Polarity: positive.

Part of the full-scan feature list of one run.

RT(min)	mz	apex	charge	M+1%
12.43	165.988	2.2e1	-	-
12.43	157.081	1.9e1	-	-
12.46	145.946	2.5e1	-	-
12.46	140.951	2.0e1	-	-
12.46	125.966	1.5e1	-	-
12.47	113.962	4.1e1	-	-
12.47	165.983	2.1e1	-	-
12.50	178.990	1.1e1	-	-
12.51	112.514	2.6e1	-	-
12.53	157.078	2.0e1	-	-
12.54	182.964	3.5e1	-	-
12.55	141.958	5.9e1	-	-
12.57	113.965	3.7e1	-	-
12.57	112.515	2.4e1	-	-
12.57	165.986	1.6e1	-	-
12.58	245.870	1.2e1	-	-
12.59	101.065	1.7e1	-	-
12.60	241.881	2.7e1	-	-
12.60	517.350	1.5e1	-	-
12.60	125.970	1.2e1	-	-
12.61	145.949	2.9e1	-	-
12.61	186.948	1.4e1	-	-
12.62	301.138	5.6e1	-	-
12.62	149.023	3.9e1	-	-
12.62	143.066	1.4e1	-	-
12.63	149.018	2.7e1	-	-
12.63	128.950	2.6e1	-	-
12.63	115.967	2.2e1	-	-
12.63	512.413	1.2e1	-	-
12.63	243.886	1.9e1	-	-
12.63	156.981	1.3e1	-	-
12.64	142.988	1.9e1	-	-
12.64	137.963	1.4e1	-	-
12.65	366.361	2.1e1	-	-
12.65	100.011	1.6e1	-	-
12.66	143.958	5.2e1	-	-
12.68	101.004	1.3e1	-	-
12.68	473.345	3.0e1	-	-
12.69	223.982	1.8e1	-	-
12.70	137.960	1.9e1	-	-
12.70	156.986	1.3e1	-	-
12.71	165.984	2.2e1	-	-
12.72	117.961	1.2e1	-	-
12.73	186.970	3.6e1	-	-
12.73	113.013	3.0e1	-	-
12.73	112.516	2.8e1	-	-
12.73	111.979	1.7e1	-	-
12.74	145.954	2.3e1	-	-
12.74	139.984	5.6e1	-	-
12.74	243.877	2.3e1	-	-
12.75	154.965	3.2e1	-	-
12.75	241.880	2.6e1	-	-
12.76	100.012	1.3e1	-	-
12.77	140.993	3.4e1	-	-
12.77	125.967	1.5e1	-	-
12.77	117.955	1.4e1	-	-
12.79	111.518	4.5e1	-	-
12.79	366.372	1.5e1	-	-
12.79	284.902	1.4e1	-	-
12.79	101.503	1.3e1	-	-
12.79	182.962	4.1e1	-	-
12.81	429.312	5.0e1	-	-
12.82	117.959	1.8e1	-	-
12.83	113.962	3.7e1	-	-
12.83	140.990	3.0e1	-	-
12.83	165.984	2.6e1	-	-
12.83	223.990	2.6e1	-	-
12.85	101.070	1.7e1	-	-
12.85	385.287	3.1e1	-	-
12.85	115.963	2.7e1	-	-
12.86	157.081	2.4e1	-	-
12.87	429.319	3.6e1	-	-
12.87	113.011	2.6e1	-	-
12.88	143.065	1.2e1	-	-
12.89	141.959	4.9e1	-	-
12.90	100.006	1.1e1	-	-
12.91	184.983	5.6e1	-	-
12.93	111.516	4.6e1	-	-
12.93	125.961	1.4e1	-	-
12.95	143.958	5.4e1	-	-
12.95	158.959	3.7e1	-	-
12.95	110.016	3.6e1	-	-
12.95	165.988	2.2e1	-	-
12.96	337.275	5.0e1	-	-
12.96	338.271	1.6e1	-	-
12.97	144.978	1.5e1	-	-
12.99	140.955	1.9e1	-	-
12.99	117.958	1.5e1	-	-
13.01	154.967	2.9e1	-	-
13.01	137.962	1.4e1	-	-
13.01	363.312	1.1e1	-	-
13.01	100.010	1.7e1	-	-
13.03	115.962	2.7e1	-	-
13.04	182.963	4.6e1	-	-
13.05	549.397	2.9e1	-	-
13.05	165.981	2.4e1	-	-
13.06	549.408	3.6e1	-	-
13.06	465.216	3.5e1	2	54
13.06	178.989	1.3e1	-	-
13.06	895.497	7.1e1	-	-
13.06	531.395	6.4e1	-	-
13.06	873.516	4.3e1	1	52
13.06	711.448	4.0e1	-	-
13.06	890.541	3.2e1	1	28
13.06	712.473	2.0e1	-	-
13.07	140.993	3.4e1	-	-
13.07	341.266	3.0e1	-	-
13.07	284.910	1.2e1	-	-
13.08	138.973	1.7e1	-	-
13.09	184.982	6.2e1	-	-
13.09	223.987	2.6e1	-	-
13.10	113.015	2.5e1	-	-
13.10	165.991	2.3e1	-	-
13.11	100.011	1.6e1	-	-
13.12	139.987	7.0e1	-	-
13.12	245.882	1.8e1	-	-
13.12	156.980	1.3e1	-	-
13.12	101.504	1.1e1	-	-
13.12	128.947	1.6e1	-	-
13.15	141.960	5.1e1	-	-
13.15	117.960	1.6e1	-	-
13.16	113.013	2.9e1	-	-
13.16	101.067	2.4e1	-	-
13.17	896.491	2.8e1	-	-
13.17	141.982	2.8e1	-	-
13.17	466.218	2.2e1	-	-
13.18	340.358	3.0e1	-	-
13.18	157.079	1.7e1	-	-
13.20	140.957	1.9e1	-	-
13.22	340.353	3.1e1	-	-
13.22	113.966	2.9e1	-	-
13.23	182.961	5.3e1	-	-
13.23	157.082	1.8e1	-	-
13.23	125.964	1.2e1	-	-
13.27	100.009	2.1e1	-	-
13.28	113.013	2.9e1	-	-
13.28	531.368	1.5e1	-	-
13.29	184.986	5.1e1	-	-
13.29	113.961	2.7e1	-	-
13.29	114.015	1.2e1	-	-
13.29	101.007	1.1e1	-	-
13.31	110.016	3.2e1	-	-
13.31	337.275	2.2e1	-	-
13.32	158.959	3.1e1	-	-
13.32	128.952	1.5e1	-	-
13.33	165.985	2.4e1	-	-
13.34	241.882	2.8e1	-	-
13.34	154.964	2.2e1	-	-
13.34	284.908	1.4e1	-	-
13.36	186.971	3.5e1	-	-
13.37	340.357	3.0e1	-	-
13.38	145.955	2.2e1	-	-
13.39	101.506	1.8e1	-	-
13.39	144.978	1.3e1	-	-
13.41	184.982	5.6e1	-	-
13.41	505.240	1.9e1	-	-
13.42	158.962	3.4e1	-	-
13.42	241.877	2.6e1	-	-
13.44	223.981	3.5e1	-	-
13.45	117.957	1.4e1	-	-
13.46	143.958	6.6e1	-	-
13.46	473.251	3.1e1	-	-
13.47	115.964	3.2e1	-	-
13.47	113.012	3.0e1	-	-
13.47	128.945	1.2e1	-	-
13.48	184.985	6.0e1	-	-
13.48	141.956	3.1e1	-	-
13.48	256.922	1.4e1	-	-
13.48	140.949	1.3e1	-	-
13.48	506.260	1.2e1	-	-
13.49	491.269	5.1e1	-	-
13.49	117.963	1.4e1	-	-
13.50	447.253	2.6e1	-	-
13.50	157.078	2.0e1	-	-
13.50	137.962	1.5e1	-	-
13.50	302.975	1.4e1	-	-
13.50	101.967	1.4e1	-	-
13.51	128.951	1.3e1	-	-
13.53	473.259	3.3e1	-	-
13.55	312.265	2.1e1	-	-
13.55	140.957	1.5e1	-	-
13.56	340.347	1.9e1	-	-
13.56	532.266	1.2e1	-	-
13.57	509.281	3.2e1	-	-
13.58	539.186	2.4e1	-	-
13.58	284.906	1.5e1	-	-
13.58	529.398	1.1e1	-	-
13.59	337.271	3.2e1	-	-
13.59	492.279	1.5e1	-	-
13.60	182.963	5.1e1	-	-
13.61	245.878	2.1e1	-	-
13.61	243.883	4.6e1	-	-
13.61	465.261	4.2e1	-	-
13.61	290.604	1.3e1	-	-
13.62	312.258	2.4e1	-	-
13.62	138.971	1.8e1	-	-
13.64	505.249	5.3e1	1	23
13.64	245.884	1.6e1	-	-
13.65	184.983	6.4e1	-	-
13.65	241.881	2.2e1	-	-
13.65	117.960	1.1e1	-	-
13.66	158.958	2.4e1	-	-
13.66	157.080	2.0e1	-	-
13.67	140.993	3.8e1	-	-
13.67	110.016	2.8e1	-	-
13.67	113.963	2.3e1	-	-
13.68	141.977	5.3e1	-	-
13.68	340.343	1.1e1	-	-
13.69	399.296	1.5e1	-	-
13.70	245.881	1.8e1	-	-
13.70	154.959	1.3e1	-	-
13.71	112.514	3.5e1	-	-
13.71	115.966	2.7e1	-	-
13.71	142.991	2.1e1	-	-
13.72	145.955	3.2e1	-	-
13.72	157.083	2.1e1	-	-
13.72	137.960	1.4e1	-	-
13.72	241.884	2.5e1	-	-
13.77	165.986	2.6e1	-	-
13.78	145.951	2.9e1	-	-
13.78	158.960	2.8e1	-	-
13.78	256.909	1.2e1	-	-
13.78	284.908	2.1e1	-	-
13.78	101.071	2.1e1	-	-
13.78	245.875	1.7e1	-	-
13.78	450.402	1.3e1	-	-
13.79	128.955	1.4e1	-	-
13.79	156.989	1.3e1	-	-
13.80	182.959	5.4e1	-	-
13.80	223.988	3.5e1	-	-
13.80	482.313	1.8e1	-	-
13.80	117.959	1.3e1	-	-
13.81	839.550	1.1e1	-	-
13.83	140.992	5.0e1	-	-
13.83	157.078	2.1e1	-	-
13.83	566.556	1.2e1	-	-
13.85	186.978	4.5e1	-	-
13.85	115.963	3.4e1	-	-
13.85	707.474	1.2e1	-	-
13.87	144.981	1.9e1	-	-
13.88	158.963	2.0e1	-	-
13.88	112.967	1.1e1	-	-
13.89	113.962	2.1e1	-	-
13.90	184.983	7.5e1	1	13
13.91	245.874	2.0e1	-	-
13.92	154.973	2.0e1	-	-
13.92	117.959	1.1e1	-	-
13.93	578.551	1.3e1	-	-
13.94	490.443	1.1e1	-	-
13.95	165.986	2.1e1	-	-
13.96	568.566	1.2e1	-	-
13.97	186.976	3.8e1	-	-
13.99	182.959	4.4e1	-	-
13.99	536.505	1.1e1	-	-
14.00	158.966	1.9e1	-	-
14.00	144.977	1.8e1	-	-
14.00	184.984	6.8e1	-	-
14.00	140.994	5.1e1	-	-
14.00	100.010	2.1e1	-	-
14.00	564.533	1.1e1	-	-
14.01	101.007	1.2e1	-	-
14.02	599.403	4.4e1	-	-
14.02	633.406	4.1e1	-	-
14.02	570.468	1.6e1	-	-
14.02	183.957	1.1e1	-	-
14.03	143.960	6.6e1	-	-
14.03	383.252	1.4e1	-	-
14.04	600.412	3.7e1	-	-
14.04	157.080	2.2e1	-	-
14.04	137.960	1.6e1	-	-
14.05	115.962	2.8e1	-	-
14.05	490.431	1.2e1	-	-
14.05	622.607	1.2e1	-	-
14.06	184.982	6.3e1	-	-
14.06	596.605	1.3e1	-	-
14.06	795.538	1.1e1	-	-
14.07	223.984	3.1e1	-	-
14.07	531.380	2.1e1	-	-
14.07	580.578	1.7e1	-	-
14.08	241.883	2.7e1	-	-
14.08	487.343	1.9e1	-	-
14.08	143.063	1.7e1	-	-
14.08	114.013	1.4e1	-	-
14.10	111.518	5.8e1	-	-
14.10	243.882	4.4e1	-	-
14.10	145.950	2.2e1	-	-
14.10	140.946	1.2e1	-	-
14.11	485.104	3.8e1	-	-
14.11	245.881	2.5e1	-	-
14.11	165.985	2.0e1	-	-
14.12	566.565	1.4e1	-	-
14.13	101.505	1.7e1	-	-
14.14	113.012	3.5e1	-	-
14.14	564.543	1.5e1	-	-
14.14	634.619	1.2e1	-	-
14.15	184.985	7.0e1	-	-
14.15	241.887	2.2e1	-	-
14.15	101.508	1.4e1	-	-
14.17	141.976	4.6e1	-	-
14.18	578.562	2.0e1	-	-
14.18	337.139	1.8e1	-	-
14.19	243.878	4.6e1	-	-
14.19	101.068	3.1e1	-	-
14.19	112.517	2.8e1	-	-
14.22	478.439	1.9e1	-	-
14.22	138.975	1.3e1	-	-
14.22	141.958	2.8e1	-	-
14.23	139.983	7.5e1	-	-
14.23	311.252	2.9e1	-	-
14.23	158.959	1.4e1	-	-
14.23	125.972	1.2e1	-	-
14.24	464.412	1.7e1	-	-
14.25	505.253	6.5e1	-	-
14.25	707.390	4.2e1	-	-
14.25	694.452	2.7e1	-	-
14.25	386.184	2.3e1	-	-
14.25	492.448	2.1e1	-	-
14.25	355.279	1.4e1	-	-
14.26	498.314	5.1e1	-	-
14.26	806.378	4.3e1	-	-
14.26	815.378	4.2e1	-	-
14.26	725.391	2.7e1	-	-
14.26	765.372	2.7e1	-	-
14.26	768.364	2.3e1	-	-
14.26	749.420	1.9e1	-	-
14.26	578.550	1.8e1	-	-
14.26	625.823	1.6e1	2	62
14.27	740.910	4.1e1	2	75
14.27	452.410	1.7e1	-	-
14.27	802.422	1.2e1	-	-
14.27	766.392	1.2e1	-	-
14.27	506.259	2.5e1	-	-
14.27	649.390	2.5e1	-	-
14.27	482.457	1.3e1	-	-
14.28	110.014	2.1e1	-	-
14.28	562.531	2.1e1	-	-
14.28	480.449	2.0e1	-	-
14.29	112.513	2.7e1	-	-
14.29	385.686	2.4e1	-	-
14.30	767.374	4.6e1	-	-
14.30	223.988	3.5e1	-	-
14.31	433.236	6.1e1	-	-
14.31	693.436	5.6e1	-	-
14.31	271.186	5.5e1	-	-
14.31	335.144	1.9e1	-	-
14.31	443.335	1.4e1	-	-
14.31	520.485	1.2e1	-	-
14.31	143.070	1.2e1	-	-
14.32	385.183	6.7e1	-	-
14.32	487.340	2.8e1	-	-
14.32	606.575	1.9e1	-	-
14.32	526.414	1.6e1	-	-
14.32	631.378	1.4e1	-	-
14.32	186.975	3.5e1	-	-
14.32	635.399	2.2e1	-	-
14.32	454.433	1.8e1	-	-
14.33	573.385	6.3e1	-	-
14.33	655.390	3.0e1	-	-
14.33	582.399	2.6e1	-	-
14.33	592.569	2.4e1	-	-
14.33	142.989	2.0e1	-	-
14.33	540.526	1.2e1	-	-
14.34	619.428	3.6e1	-	-
14.34	158.963	2.0e1	-	-
14.34	114.011	1.1e1	-	-
14.35	536.507	3.0e1	-	-
14.35	606.587	1.9e1	-	-
14.36	448.248	3.7e1	-	-
14.36	494.457	1.7e1	-	-
14.36	468.455	1.6e1	-	-
14.37	143.958	7.3e1	-	-
14.37	550.521	2.5e1	-	-
14.37	504.442	2.0e1	-	-
14.37	138.974	1.4e1	-	-
14.38	539.185	5.7e1	-	-
14.38	182.962	4.1e1	-	-
14.38	646.612	1.4e1	-	-
14.38	450.403	1.3e1	-	-
14.40	271.085	2.6e1	-	-
14.40	502.435	1.3e1	-	-
14.40	553.539	1.2e1	-	-
14.41	141.982	4.5e1	-	-
14.41	115.963	3.0e1	-	-
14.41	562.531	2.3e1	-	-
14.41	634.616	1.8e1	-	-
14.42	594.595	2.2e1	-	-
14.43	241.883	2.0e1	-	-
14.43	154.966	1.4e1	-	-
14.43	464.424	1.4e1	-	-
14.43	184.983	7.0e1	-	-
14.43	311.253	6.8e1	-	-
14.43	483.261	2.3e1	-	-
14.43	101.506	1.6e1	-	-
14.45	399.305	2.1e1	-	-
14.45	606.580	2.0e1	-	-
14.45	604.585	1.9e1	-	-
14.46	564.532	2.5e1	-	-
14.46	522.500	1.7e1	-	-
14.46	508.478	1.5e1	-	-
14.46	674.647	1.3e1	-	-
